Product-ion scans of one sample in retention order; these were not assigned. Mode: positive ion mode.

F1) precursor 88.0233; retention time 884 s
74.938 24
77.997 38
86.005 100
88.022 14

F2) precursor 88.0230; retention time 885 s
74.937 3
77.001 5
77.997 2
86.007 100

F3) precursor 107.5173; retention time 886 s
85.003 16
86.005 100
88.932 20
95.012 69
96.008 24
98.017 26
104.019 49
105.012 13

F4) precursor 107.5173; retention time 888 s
77.946 9
77.997 12
86.006 94
87.004 8
88.953 6
90.945 5
93.018 10
95.012 100
96.012 15
97.009 6
97.948 8
104.019 24
106.010 12

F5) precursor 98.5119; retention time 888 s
77.998 2
86.007 3
87.004 84
90.947 5
95.011 5
96.009 100
97.011 4

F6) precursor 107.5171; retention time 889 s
83.012 15
85.006 20
86.006 93
87.002 31
95.010 100
96.009 68
97.008 9
97.951 22
98.948 8
105.956 15

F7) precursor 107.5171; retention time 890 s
74.936 9
78.000 17
86.006 100
88.952 12
89.018 18
93.021 18
95.012 95
96.012 23
96.029 9
98.011 28
102.025 11
104.014 18

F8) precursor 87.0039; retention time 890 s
77.469 24
87.005 100

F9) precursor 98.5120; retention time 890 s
77.997 2
86.006 4
87.004 80
87.029 1
88.005 1
89.940 1
90.948 2
95.011 5
95.976 1
96.009 100
97.010 7

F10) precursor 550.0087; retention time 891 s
97.959 2
113.962 2
115.959 14
131.005 2
133.970 25
151.981 7
175.989 4
184.953 4
185.943 2
247.935 3
250.922 2
257.043 2
266.921 2
298.905 2
341.940 4
344.947 2
345.309 2
391.931 2
413.773 3
453.953 4
470.992 3
507.854 2
524.782 4
525.991 8
526.494 4
526.992 100
527.247 4
527.499 19
527.996 6
528.487 4
536.996 8
537.498 3
538.502 8
538.999 3
539.498 5
550.009 2

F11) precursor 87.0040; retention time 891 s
81.495 23
87.006 100

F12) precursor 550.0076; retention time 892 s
90.949 3
95.010 2
115.961 17
117.962 2
131.971 4
133.970 17
134.966 3
135.980 2
175.985 2
202.969 2
210.952 3
229.015 2
243.037 2
246.917 4
247.933 4
248.923 2
265.918 2
319.933 3
321.931 4
421.497 2
433.942 2
441.993 2
482.741 2
515.999 2
518.484 3
523.089 3
525.992 4
526.990 100
527.495 23
527.999 8
528.987 6
537.011 3
537.501 3
538.007 6
538.495 20
545.967 3

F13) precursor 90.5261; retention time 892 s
77.996 2
79.018 3
86.884 1
87.004 100
88.002 3
88.023 15

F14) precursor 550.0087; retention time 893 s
113.965 3
115.960 11
117.958 4
133.971 15
151.982 8
166.942 3
185.959 3
201.965 4
247.934 9
248.919 4
258.876 3
351.822 4
374.743 3
375.358 4
395.348 3
431.952 3
454.996 3
459.798 3
475.967 3
482.303 3
490.427 5
500.369 3
502.916 4
519.493 4
525.986 14
526.492 3
526.992 100
527.493 21
527.986 13
528.967 5
537.000 4
538.004 6
538.499 12
539.016 4
539.502 5
545.953 5

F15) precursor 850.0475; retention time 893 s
165.941 2
173.991 3
175.989 3
199.076 3
199.110 2
230.925 4
243.941 2
245.935 4
299.926 2
319.934 3
412.933 2
425.277 3
448.992 2
451.952 4
481.012 2
488.697 2
543.959 3
561.972 3
619.192 2
632.127 2
635.966 3
655.966 3
675.940 2
675.987 2
717.247 2
732.849 4
742.780 2
746.866 2
771.027 4
807.910 4
808.001 100
809.003 18
809.423 2
810.009 5
836.102 2
850.041 33

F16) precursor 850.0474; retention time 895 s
210.919 2
231.093 3
245.938 3
268.004 2
344.040 2
395.032 2
407.005 3
407.808 2
441.690 2
451.959 2
461.010 2
488.686 2
493.670 2
543.964 4
549.189 2
563.968 9
564.039 2
583.967 2
604.781 2
635.958 5
643.471 3
655.974 3
656.001 3
667.286 2
675.977 13
693.990 3
704.772 2
717.791 2
750.980 4
765.944 2
794.114 2
807.865 5
808.001 100
809.004 20
848.069 2
850.048 19

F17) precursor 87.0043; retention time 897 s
74.936 6
84.959 13
87.005 100

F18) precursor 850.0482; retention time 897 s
146.083 3
185.950 6
234.958 4
245.938 12
246.927 4
254.963 3
258.966 3
266.923 3
271.933 3
299.928 5
320.914 3
355.963 3
359.951 3
376.006 3
431.947 7
441.018 3
451.959 9
452.943 5
471.956 8
543.958 12
544.961 3
561.980 3
563.968 13
583.974 5
635.962 4
655.977 4
675.913 3
675.976 22
693.988 5
695.996 8
783.535 3
807.552 3
808.002 100
809.002 23
810.002 4
850.054 53

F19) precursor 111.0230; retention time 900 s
77.999 3
86.006 9
86.887 3
86.950 3
87.004 100
87.111 3
88.005 10
88.952 3
89.002 8
89.076 3
90.948 9
93.073 3
95.012 4
96.010 82
97.009 26
97.091 4
98.008 6
99.012 14
99.946 10
100.011 3
100.030 4
100.946 5
104.038 4
105.013 14
106.015 24
108.017 3
108.959 4

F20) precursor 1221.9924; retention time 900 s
156.078 5
163.084 5
185.052 7
185.165 7
227.105 5
249.129 5
313.205 5
319.117 4
331.148 5
332.067 4
402.926 6
449.238 5
528.285 6
544.212 5
556.238 5
556.293 4
557.300 5
562.650 6
624.307 4
628.916 4
657.979 5
659.858 5
715.952 6
759.430 4
791.663 4
847.974 6
866.347 8
887.662 5
914.286 4
975.848 5
997.012 5
1021.448 5
1039.979 11
1196.154 6
1219.033 5
1221.981 100

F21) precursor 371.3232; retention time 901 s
85.065 7
85.103 8
89.060 8
127.033 6
133.089 6
142.052 7
147.059 17
184.161 7
190.064 7
193.200 8
195.966 6
210.154 6
211.079 7
213.076 11
220.072 7
221.221 8
227.130 6
268.265 100
269.261 15
277.124 7
284.023 6
290.097 7
293.120 7
306.678 6
317.982 6
328.900 6
336.282 7
337.246 6
340.659 9
341.241 7
351.100 7
362.138 7
367.199 9
369.273 10
369.349 18
371.328 11

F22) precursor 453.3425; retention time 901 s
80.059 10
113.128 13
114.091 38
121.028 10
133.056 11
133.101 9
154.929 9
155.173 9
158.068 9
189.917 10
209.002 10
209.172 11
216.768 10
227.175 11
229.080 9
235.088 12
261.128 9
272.036 12
275.164 9
310.135 14
335.154 10
343.125 9
355.092 9
359.248 11
386.289 9
405.163 9
415.318 15
417.958 10
424.216 10
430.049 11
430.192 20
434.314 10
438.194 10
450.264 23
450.303 10
453.346 100

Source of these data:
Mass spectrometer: maXis
Run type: blank
Dataset: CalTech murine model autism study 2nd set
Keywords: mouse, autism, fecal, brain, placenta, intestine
